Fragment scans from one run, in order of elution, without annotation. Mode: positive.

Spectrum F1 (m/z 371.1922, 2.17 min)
114.0527 5
114.0846 13
116.0665 8
121.0564 4
152.0685 4
171.0756 16
172.0782 5
185.0913 8
195.0735 10
196.0577 100
197.0599 9
198.0621 3
213.0843 6
224.0929 4
256.1404 3
293.1476 5
316.9540 4
355.9513 4

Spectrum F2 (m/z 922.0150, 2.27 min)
126.0204 4
317.1813 3
433.1216 3
469.2209 3
472.1233 3
565.9377 4
569.2734 3
644.0011 5
672.1014 3
677.9355 3
677.9861 5
922.0156 100

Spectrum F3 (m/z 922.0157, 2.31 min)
285.1669 4
299.1694 3
677.9818 4
922.0189 100

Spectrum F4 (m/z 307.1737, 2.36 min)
105.0288 100
106.0323 17
125.0659 15
140.1159 10
158.1213 9
173.0885 12
174.0658 10
174.0919 11
175.1183 8
176.1076 24
179.0528 8
201.0951 15
219.1135 17
220.0953 93
222.0114 12
262.1006 8
305.1549 9
307.1696 39

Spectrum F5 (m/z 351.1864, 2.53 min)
100.0754 7
121.0601 57
139.0809 14
169.0738 9
181.0976 8
196.0947 9
199.1043 37
217.1325 8
229.1548 13
231.1120 26
232.1113 8
257.1398 7
259.1367 8
271.1027 8
278.1414 10
349.1853 8
349.2127 10
351.1903 100

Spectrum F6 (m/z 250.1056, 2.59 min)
96.0708 7
103.0521 14
108.0779 8
120.0791 7
121.0586 100
122.0626 7
131.9863 8
143.0367 6
146.0611 9
147.0776 7
156.1010 6
160.0645 10
163.0928 11
188.0047 6
199.0897 7
218.0947 8
218.1190 6
220.1008 8

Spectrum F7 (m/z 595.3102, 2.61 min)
116.0655 5
141.0937 6
169.1321 4
185.0874 7
197.1210 4
213.1205 100
214.0771 4
214.1098 9
259.1454 5
284.1623 9
294.1297 7
312.1540 19
313.1573 5
319.1737 7
373.2238 10
383.1960 10
401.2122 10
419.2237 6

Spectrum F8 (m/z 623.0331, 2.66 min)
289.9438 7
291.9392 5
331.9483 9
351.9598 10
353.9525 5
393.9703 24
395.9638 5
413.9770 15
415.9691 14
455.9889 21
457.9848 6
475.9939 25
477.9882 34
478.9891 6
540.0054 98
541.0082 10
558.0185 30
623.0298 100

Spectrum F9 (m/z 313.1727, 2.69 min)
125.0677 13
136.0340 14
137.0651 13
139.0805 20
153.0648 24
156.0994 18
166.0688 11
167.0757 19
181.0956 14
195.1095 11
199.1055 43
203.1166 15
239.1324 11
249.1223 76
251.1353 32
267.1315 93
268.1366 12
313.1754 100

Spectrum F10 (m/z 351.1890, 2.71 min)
111.0526 6
121.0606 69
122.0654 7
125.0655 16
139.0820 10
172.0961 5
173.0807 5
181.0956 6
199.1032 31
213.1210 7
231.1252 36
245.1252 6
259.1438 13
260.1748 6
289.1582 5
319.1552 10
349.1961 9
351.1896 100

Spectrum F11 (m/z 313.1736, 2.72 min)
136.0343 25
137.0684 20
138.0731 15
139.0774 14
153.0605 14
156.1003 13
166.0687 19
167.0797 33
199.1059 49
203.1172 12
239.1387 14
249.1214 92
250.1276 15
251.1373 41
253.1559 14
267.1348 100
268.1305 13
313.1746 87

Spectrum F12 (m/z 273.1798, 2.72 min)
121.0623 7
126.0863 100
127.0901 8
141.0639 6
151.0785 6
155.0901 6
158.0996 8
162.1139 8
180.0275 6
181.0398 6
189.1197 29
192.0872 6
211.1417 8
214.0981 8
214.1347 7
235.1368 6
235.1641 7
255.1156 7

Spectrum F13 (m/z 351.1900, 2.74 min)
111.0494 11
121.0609 81
122.0639 15
125.0666 11
139.0806 10
158.0748 6
169.0935 5
172.0901 6
181.0970 8
199.1051 25
213.1193 6
231.1293 32
232.1271 5
245.1281 6
259.1394 11
278.1436 8
319.1614 13
351.1895 100

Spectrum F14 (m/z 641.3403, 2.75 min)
99.0855 11
118.0810 13
127.0834 21
157.0983 17
162.0488 24
190.1149 10
197.1274 16
206.1141 34
213.1175 10
217.1553 9
233.1089 9
234.1093 20
235.1402 27
244.0948 18
261.0515 11
261.1217 100
262.1176 11
360.1778 18

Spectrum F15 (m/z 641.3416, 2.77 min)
127.0830 15
136.0729 8
157.0973 18
162.0525 10
197.1290 13
206.1110 24
207.1257 7
217.1528 15
233.1314 7
234.1089 24
235.1430 28
236.1448 7
243.1320 8
244.0932 28
261.0639 8
261.1216 100
262.1241 24
360.1871 16

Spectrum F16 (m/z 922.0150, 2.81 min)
138.0357 3
183.1203 3
186.0743 3
203.0961 4
204.0903 9
301.0757 4
313.1107 3
316.0962 4
341.0540 3
366.1046 5
585.1967 3
789.9927 4
791.2748 3
922.0136 100

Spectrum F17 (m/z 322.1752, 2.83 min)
120.0758 13
121.0631 10
135.0817 11
147.0565 10
150.0458 11
167.0727 10
192.0895 10
193.1034 10
196.0535 17
201.1070 11
205.1316 10
231.1003 9
238.1053 10
244.0505 9
263.0782 10
320.1636 13
320.1962 12
322.1771 100

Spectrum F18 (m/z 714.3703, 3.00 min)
144.0982 25
175.0496 22
199.1033 18
215.1369 100
219.1136 14
245.0885 12
274.1196 11
282.1071 21
283.1088 14
300.1198 99
301.1293 13
309.0857 32
330.1669 27
331.1653 11
333.1137 12
422.1742 14
514.2478 54
515.2563 14

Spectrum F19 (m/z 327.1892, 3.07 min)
121.0597 14
138.0785 11
139.0804 14
166.0732 13
167.0774 46
181.0962 24
213.1216 33
220.0821 16
236.0823 12
249.1216 49
250.1266 20
251.1020 56
253.1530 11
263.1295 12
279.1028 36
281.1479 100
282.1523 16
327.1909 39

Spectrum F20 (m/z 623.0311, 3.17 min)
287.9521 6
289.9391 8
331.9508 13
333.9518 7
351.9572 11
353.9484 6
393.9696 25
413.9809 16
415.9694 15
416.9587 6
455.9841 23
457.9765 6
475.9905 24
477.9911 38
540.0059 100
541.0093 17
558.0182 34
623.0322 94

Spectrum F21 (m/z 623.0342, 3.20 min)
289.9368 8
290.9276 6
331.9563 14
351.9572 14
353.9542 7
393.9706 22
395.9674 7
413.9770 19
415.9721 16
455.9886 21
457.9820 10
475.9923 26
477.9895 45
478.9862 6
540.0051 100
541.0073 9
558.0186 40
623.0336 95

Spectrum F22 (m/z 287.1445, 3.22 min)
104.0495 7
110.0653 10
121.0591 23
126.0891 10
130.0592 6
131.0482 7
133.0958 8
145.0718 9
149.0657 17
155.0592 6
158.0607 8
168.0685 6
187.0999 7
201.0648 12
201.1071 7
215.1213 100
275.1050 13
287.1447 54

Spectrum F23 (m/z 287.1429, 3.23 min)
117.0684 11
121.0579 14
126.0480 11
130.0589 10
131.0459 10
136.0726 9
157.0545 16
158.0573 12
167.0728 12
183.0627 9
197.0638 9
215.1234 100
216.1237 13
225.1648 11
239.1496 15
239.1778 12
271.1278 16
287.1432 91

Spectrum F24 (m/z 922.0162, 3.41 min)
149.1009 4
184.0886 4
204.0798 5
251.0905 3
251.1633 5
302.1423 6
311.1565 4
408.2249 4
413.1703 4
424.1870 4
450.1736 4
487.2322 4
501.1671 4
535.2119 5
544.1896 4
641.2326 4
888.3630 4
922.0201 100

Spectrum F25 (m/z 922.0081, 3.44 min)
144.0673 4
186.0793 6
210.0580 4
227.1439 4
229.1488 5
255.1042 4
276.1283 6
301.1052 4
303.1897 4
310.1519 4
391.1401 4
460.2433 6
476.1649 4
478.2566 4
505.1511 4
522.2437 4
919.3400 5
922.0173 100

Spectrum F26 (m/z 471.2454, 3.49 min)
119.0817 8
121.0596 41
126.0214 10
136.0784 9
155.0858 7
165.1010 10
215.1103 8
224.1263 8
228.1303 7
231.1255 8
266.2088 8
267.1587 7
270.1063 25
271.1091 9
273.1552 8
292.1561 12
351.1880 17
471.2497 100

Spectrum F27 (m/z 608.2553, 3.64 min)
126.0194 5
145.0983 5
147.1142 7
149.1286 4
159.1125 5
161.1295 6
173.1306 6
187.1480 3
201.1613 5
253.1952 5
255.1428 3
255.2083 100
256.2128 22
283.2381 7
293.2215 4
311.2330 11
365.2431 5
490.2643 4

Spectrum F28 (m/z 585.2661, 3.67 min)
126.0179 3
135.1050 1
175.1445 1
178.0521 1
199.1077 1
199.1450 1
204.0709 2
217.1570 3
218.1574 1
229.1507 1
244.1008 5
342.1794 1
459.2721 2
460.2502 42
461.1632 1
461.2526 13
462.2457 3
585.2659 100

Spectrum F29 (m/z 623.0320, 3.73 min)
255.2124 7
269.9344 5
289.9417 5
331.9524 12
351.9555 8
353.9569 6
393.9696 22
413.9738 14
415.9721 13
455.9836 18
457.9776 5
475.9925 21
477.9877 36
478.9892 6
540.0068 100
541.0112 11
558.0179 30
623.0302 94

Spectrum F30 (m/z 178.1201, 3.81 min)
105.0648 3
106.0621 2
128.0616 3
130.0646 4
132.0795 2
133.0990 6
143.0831 3
144.0741 9
145.0856 6
147.0656 3
148.0710 44
149.0718 2
160.1102 10
161.1120 2
162.0883 88
163.0952 71
164.0979 10
178.1199 100

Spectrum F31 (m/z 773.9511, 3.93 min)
126.0167 13
319.2367 4
335.2383 4
337.2524 14
460.2494 6
462.2676 92
463.2687 27
464.2649 11
478.2595 16
479.2661 5
480.2762 100
481.2760 20
482.2689 7
496.2711 10
497.2658 5
498.2888 17
499.2837 4
514.2869 6

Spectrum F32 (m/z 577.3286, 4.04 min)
126.0161 3
145.0950 1
161.1300 1
201.1541 1
208.0545 2
211.1441 1
215.1759 1
235.1530 1
236.1643 1
257.1830 1
339.2631 2
451.3317 2
452.3136 23
453.3166 6
454.3197 1
464.2819 6
465.2893 1
577.3288 100

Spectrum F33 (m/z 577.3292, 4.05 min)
126.0157 4
133.0964 1
147.1151 1
159.1125 1
208.0623 2
215.1750 2
235.1560 2
236.1640 1
321.2584 1
337.2450 1
339.2656 2
451.3256 2
452.3138 28
453.3170 9
454.3169 2
464.2797 5
465.2859 2
577.3287 100

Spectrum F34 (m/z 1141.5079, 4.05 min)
462.2609 2
464.1423 2
464.2824 100
465.2851 28
466.2848 9
467.2831 2
482.2921 28
483.2911 9
484.2920 2
486.2645 5
500.3015 12
501.3017 3
504.2770 3
577.3317 4
927.5602 3
928.5371 2
945.5372 2
963.5951 2

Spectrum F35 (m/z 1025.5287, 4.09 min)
126.0178 6
135.1131 2
149.1299 4
161.1304 4
175.1427 3
201.1612 5
208.0607 8
215.1773 3
288.1307 4
314.1426 3
321.2595 5
339.2686 11
340.2641 4
462.2585 2
464.2808 100
465.2862 27
466.2836 6
467.2893 2

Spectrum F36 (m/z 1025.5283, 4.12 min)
126.0163 4
135.1126 3
161.1320 3
175.1471 4
189.1657 3
201.1622 5
208.0617 7
215.1771 3
288.1301 4
302.1364 3
316.1542 4
339.2697 15
340.2685 4
382.2093 3
462.2621 3
464.2823 100
465.2847 29
466.2809 8

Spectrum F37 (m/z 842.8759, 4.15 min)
126.0184 7
161.1324 3
175.1448 3
201.1615 5
208.0659 3
215.1835 3
229.1934 2
288.1290 2
302.1451 3
316.1493 3
321.2540 2
339.2669 8
340.2708 2
382.2065 2
464.2816 100
465.2835 32
466.2838 11
467.2802 3

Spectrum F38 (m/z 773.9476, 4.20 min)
126.0167 2
227.1386 2
319.2394 3
337.2511 17
338.2538 5
462.2657 100
463.2700 30
464.2665 9
465.2708 2
480.2763 45
481.2805 13
482.2756 4
498.2874 26
499.2884 8
500.2881 3
516.2987 11
517.3052 3
518.3063 1

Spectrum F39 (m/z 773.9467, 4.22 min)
126.0167 2
208.0604 1
227.1405 2
319.2411 3
337.2505 20
338.2557 4
462.2659 100
463.2684 29
464.2703 9
465.2717 2
480.2760 50
481.2792 15
482.2788 5
498.2863 27
499.2911 9
500.2882 3
516.2976 9
517.2979 3

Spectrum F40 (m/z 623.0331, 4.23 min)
287.9487 5
289.9410 7
331.9528 11
351.9605 6
353.9535 4
393.9702 18
413.9767 12
415.9726 12
455.9848 17
457.9793 6
475.9940 22
477.9882 37
478.9844 5
540.0059 95
541.0088 12
558.0168 31
559.0219 5
623.0319 100

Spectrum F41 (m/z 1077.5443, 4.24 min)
337.2530 15
338.2543 4
462.2652 100
463.1776 2
463.2692 32
464.2717 11
465.2750 2
480.2765 58
481.2803 15
482.2796 5
498.2867 28
499.2947 8
500.2891 2
516.2964 14
517.3052 4
518.3112 1
538.2786 4
560.2685 2

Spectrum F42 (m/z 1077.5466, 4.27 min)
319.2346 2
337.2499 14
338.2531 5
462.2664 100
463.2700 28
464.2709 10
465.2671 3
480.2759 53
481.2805 16
482.2805 5
498.2880 28
499.2916 9
500.2845 2
516.2971 13
517.3091 4
538.2802 4
539.2786 2
560.2574 2

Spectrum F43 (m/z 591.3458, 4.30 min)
126.0171 1
199.1453 1
208.0603 1
217.1540 2
250.1691 1
420.3206 1
465.3297 1
465.3538 1
466.3293 21
467.3294 7
468.2775 1
468.3405 2
512.3716 1
545.3477 1
554.2479 1
572.2557 3
589.3287 1
591.3439 100

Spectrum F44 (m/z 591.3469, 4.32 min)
126.0125 1
148.0002 1
175.1446 1
199.1469 2
208.0596 1
210.1468 1
217.1553 3
250.1794 2
342.1797 1
420.3149 1
465.3500 1
466.3298 29
467.2827 1
467.3341 8
468.3363 2
545.3344 1
572.2559 2
591.3450 100

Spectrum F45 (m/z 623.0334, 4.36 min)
287.9388 5
289.9400 7
331.9464 13
351.9605 11
393.9707 23
413.9722 13
415.9713 14
455.9891 18
457.9797 8
475.9940 23
477.9904 43
478.9880 6
500.3162 10
540.0066 100
541.0107 12
558.0175 31
559.0179 5
623.0313 94

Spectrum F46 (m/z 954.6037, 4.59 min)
355.2601 3
356.2615 1
464.2810 100
465.2843 30
466.2855 8
467.2876 2
482.2919 36
483.2968 11
484.2930 4
500.3055 15
501.3060 5
502.3061 2
522.2748 1
544.2714 1

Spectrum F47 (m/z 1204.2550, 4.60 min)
464.1376 2
464.2816 100
465.1992 3
465.2835 32
466.2866 11
482.2933 74
483.2964 23
484.2929 7
485.3050 2
500.3045 46
501.3044 12
502.3014 6
522.2839 3
981.5872 3
999.6048 49
1000.5998 29
1001.6162 14
1002.5941 5

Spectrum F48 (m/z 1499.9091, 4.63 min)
464.2817 100
465.2854 31
466.2837 10
482.2935 85
483.2966 27
484.2946 10
500.3014 54
501.3062 15
502.3064 6
522.2853 6
981.5901 5
999.5999 56
1000.4404 3
1000.6092 37
1001.6008 16
1002.5860 5
1002.6292 7
1003.6136 3

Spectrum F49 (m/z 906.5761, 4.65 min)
201.1608 2
208.0615 2
215.1777 1
339.2670 3
464.2810 100
465.2846 29
466.2833 8
482.2914 11
483.2951 3
500.3025 2

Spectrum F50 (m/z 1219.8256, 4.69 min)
271.1691 4
335.2351 9
353.2448 66
354.2483 16
355.2599 4
371.2542 37
372.2584 8
373.2695 4
389.2659 100
390.2699 26
391.2745 5
405.2648 3
407.2780 75
408.2806 20
795.5308 4
813.5503 19
814.5558 9
815.5655 4

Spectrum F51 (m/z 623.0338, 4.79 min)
269.9357 4
289.9414 6
331.9554 13
351.9594 8
373.9609 4
393.9713 23
395.9666 5
413.9702 11
415.9710 14
455.9844 15
457.9846 8
475.9955 22
477.9895 36
540.0034 100
541.0067 15
558.0163 31
559.0204 4
623.0317 85

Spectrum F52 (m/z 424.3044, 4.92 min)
159.1123 7
185.1311 6
199.1449 9
211.1449 9
213.1618 11
227.1391 7
245.1513 17
253.1916 9
254.1992 16
255.2068 6
335.2345 14
353.2443 46
354.2490 11
355.2604 100
356.2636 20
371.2553 71
372.2584 20
373.2689 14

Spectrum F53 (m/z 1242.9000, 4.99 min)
355.2616 26
356.2646 7
373.2720 68
374.2759 19
391.2836 11
392.2846 2
426.3195 100
427.3239 26
428.3289 4
431.2772 6
799.5716 8
800.5744 4
817.5829 57
818.5856 30
819.5878 8
834.6087 9
835.6129 5
839.5659 3

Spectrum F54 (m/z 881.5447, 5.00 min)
213.1610 1
245.1521 2
319.2408 1
337.2513 4
338.2572 1
355.2613 100
356.2646 24
357.2749 13
358.2786 2
373.2716 66
374.2752 16
375.2822 2
391.2829 3

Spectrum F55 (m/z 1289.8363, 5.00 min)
355.2609 42
356.2661 11
357.2660 1
373.2720 100
374.2757 26
375.2825 4
391.2825 12
392.2882 3
409.2917 2
781.5685 2
782.5648 1
799.5709 8
800.5779 4
801.5887 1
817.5818 25
818.5856 13
819.5884 4

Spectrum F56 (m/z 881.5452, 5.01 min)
213.1634 1
245.1494 2
247.1677 2
319.2389 1
337.2511 4
338.2577 1
355.2609 100
356.2643 26
357.2755 14
358.2801 4
373.2719 60
374.2738 15
375.2787 3
391.2816 4
472.3016 2

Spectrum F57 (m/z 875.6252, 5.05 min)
157.0829 10
253.1936 10
355.2616 51
356.2650 13
357.2728 7
373.2709 24
374.2768 5
381.3111 6
382.2989 7
395.2927 13
399.3247 19
413.3025 100
414.3055 29
415.3107 6
417.3370 17
431.3136 71
432.3164 21
453.3586 5

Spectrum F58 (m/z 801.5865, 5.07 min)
159.1143 1
213.1623 2
245.1502 4
247.1656 1
319.2405 2
337.2502 6
338.2533 1
339.2634 1
353.2459 1
355.2608 100
356.2650 28
357.2734 12
358.2807 2
371.2569 2
373.2712 38
374.2750 10
375.2793 1
391.2788 1

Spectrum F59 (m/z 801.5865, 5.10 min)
161.1284 2
175.1458 2
213.1630 2
245.1503 4
247.1667 2
319.2382 3
337.2488 5
339.2649 2
353.2408 2
355.2607 100
356.2643 28
357.2751 18
358.2804 4
371.2553 3
373.2719 36
374.2751 10
389.2708 2
409.2339 2

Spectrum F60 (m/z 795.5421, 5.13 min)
161.0914 6
311.1992 16
351.2218 10
353.2418 10
355.2587 40
369.2399 88
370.2354 30
371.2491 14
373.2751 21
382.2917 9
383.2989 9
387.2505 100
388.2550 39
389.2658 27
391.2427 34
407.2233 8
409.2347 7
413.2634 7

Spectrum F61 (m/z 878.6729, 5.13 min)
355.2626 100
356.2661 19
357.2726 16
363.2996 11
373.2703 56
381.3153 54
382.3058 12
399.3211 59
400.3314 17
413.2989 18
414.3015 13
415.3192 21
417.3318 33
418.3389 12
426.3242 11
431.2977 13
473.3253 16
475.3447 11

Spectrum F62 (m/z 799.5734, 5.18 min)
159.1148 1
213.1603 2
245.1508 3
247.1678 3
259.1682 2
261.1810 2
319.2422 2
337.2541 9
338.2538 2
353.2475 2
355.2617 100
356.2651 25
357.2730 4
373.2712 31
374.2736 8
391.2825 34
392.2856 10
413.2662 10

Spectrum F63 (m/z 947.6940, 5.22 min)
132.0990 5
337.2522 12
338.2582 4
468.3466 81
469.3487 28
470.3538 5
486.3566 75
487.3602 20
488.3663 4
504.3656 56
505.3729 17
506.3826 3
520.3381 5
522.3773 100
523.3798 32
524.3781 8
544.3589 27
545.3515 3

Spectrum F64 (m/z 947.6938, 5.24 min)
132.0968 9
337.2520 17
428.3118 19
468.2573 9
468.3456 100
469.2964 8
469.3457 32
486.3547 80
487.3586 38
504.3694 54
505.3263 8
505.3747 18
520.3420 12
521.3446 8
522.3763 97
523.3851 35
524.3740 8
544.3619 15

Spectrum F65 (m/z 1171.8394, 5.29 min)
337.2493 5
338.2536 1
355.2610 34
356.2647 9
357.2736 2
373.2711 76
374.2744 20
375.2787 3
391.2814 100
392.2845 26
393.2879 4
781.5603 7
782.5649 4
783.5657 1

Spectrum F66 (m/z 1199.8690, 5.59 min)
357.2778 5
358.2800 1
413.2638 1
415.2798 100
416.2834 26
417.2865 4
433.2906 25
434.2937 6
435.2957 1
807.5717 6
808.5771 3

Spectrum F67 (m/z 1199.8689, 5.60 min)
357.2768 6
358.2791 2
413.2662 1
415.2796 100
416.2834 26
417.2865 4
433.2909 26
434.2945 6
435.2975 1
807.5730 6
808.5730 3

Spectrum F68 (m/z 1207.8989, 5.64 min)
337.2490 2
357.2763 20
358.2801 5
369.2768 44
370.2793 11
375.2879 4
387.2868 100
388.2907 29
389.2933 4
405.2973 22
406.3011 6
415.2811 2
416.2834 2
423.3086 8
424.3109 2
785.5903 2
815.6013 9
816.6070 5

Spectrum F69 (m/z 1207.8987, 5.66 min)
357.2772 27
358.2799 6
369.2757 44
370.2803 13
373.2700 4
375.2875 6
387.2868 100
388.2924 30
389.2902 4
405.2974 20
406.2999 5
415.2806 5
416.2854 5
417.2858 4
423.3085 8
426.3200 5
815.6024 8
816.6085 5

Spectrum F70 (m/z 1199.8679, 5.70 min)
357.2792 5
358.2740 2
373.2741 2
374.2787 1
413.2640 68
414.2680 23
415.2793 100
416.1972 1
416.2848 26
417.2846 4
433.2916 17
434.2917 5
456.3092 2
805.5569 2
806.5764 1
807.5737 6
808.5772 4
809.5908 1

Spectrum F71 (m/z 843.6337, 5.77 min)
287.1975 3
355.2643 2
357.2786 12
358.2763 3
367.2975 4
379.2992 4
383.3306 2
385.3062 3
391.2408 4
395.2902 3
397.3082 100
398.3109 29
399.3158 4
405.2621 2
415.3193 57
416.3239 18
417.3272 3
473.3205 2

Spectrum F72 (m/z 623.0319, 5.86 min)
125.9873 6
245.9297 6
289.9369 5
331.9547 8
351.9585 10
373.9532 5
393.9693 16
413.9794 17
415.9714 13
455.9880 19
457.9806 7
475.9888 21
477.9889 39
539.9017 5
540.0059 100
541.0145 12
558.0169 29
623.0330 86

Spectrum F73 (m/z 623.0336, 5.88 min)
269.9380 5
289.9417 11
291.9392 6
331.9512 13
351.9627 8
393.9701 28
413.9770 19
415.9716 16
455.9832 20
457.9857 6
475.9928 14
477.9919 40
478.9883 7
540.0055 100
541.0034 9
558.0150 33
559.0171 5
623.0309 99

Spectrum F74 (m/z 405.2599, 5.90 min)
125.0677 10
125.1046 86
129.0698 10
131.0807 7
159.1148 8
199.1486 9
215.1797 11
255.2134 32
283.2302 15
283.2607 20
284.2404 12
284.2702 11
367.2964 8
368.2972 7
369.2675 9
403.2896 13
403.3622 9
405.2569 100

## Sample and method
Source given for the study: animalia
MS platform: maXis
Preparation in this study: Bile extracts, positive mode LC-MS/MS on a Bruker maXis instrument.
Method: positive mode LC-MS/MS, maXis
Material: bile
Dataset: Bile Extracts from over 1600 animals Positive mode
